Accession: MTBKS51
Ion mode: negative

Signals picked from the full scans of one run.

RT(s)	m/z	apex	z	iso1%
334	174.831	1.5e1	-	-
334	867.282	1.0e1	-	-
334	118.998	6.1e0	-	-
335	677.131	2.2e1	-	-
335	793.323	1.5e1	-	-
335	759.262	1.4e1	-	-
335	103.920	1.4e1	-	-
335	100.939	7.1e0	-	-
335	126.878	5.1e0	-	-
336	168.837	2.0e1	-	-
336	133.014	7.1e0	-	-
337	731.053	6.1e0	-	-
337	115.921	1.9e1	-	-
338	751.302	5.1e0	-	-
338	631.258	5.1e0	-	-
338	122.889	4.1e0	-	-
338	162.841	1.3e1	-	-
338	730.050	9.8e0	-	-
338	751.287	8.1e0	-	-
339	170.833	2.2e1	-	-
339	223.065	1.7e1	-	-
339	183.015	1.0e1	-	-
339	174.825	9.1e0	-	-
339	225.113	3.0e1	-	-
339	146.939	1.4e1	-	-
340	487.088	7.1e0	-	-
340	141.867	6.1e0	-	-
340	481.148	5.3e0	-	-
340	112.985	4.5e0	-	-
340	387.175	1.9e1	-	-
340	486.092	1.7e1	-	-
340	173.872	1.3e1	-	-
341	836.337	1.5e1	-	-
341	588.164	1.2e1	-	-
342	723.365	1.5e1	-	-
342	640.062	1.1e1	-	-
342	152.899	8.3e0	-	-
342	143.862	4.1e0	-	-
343	427.157	2.9e1	-	-
343	578.140	1.1e1	-	-
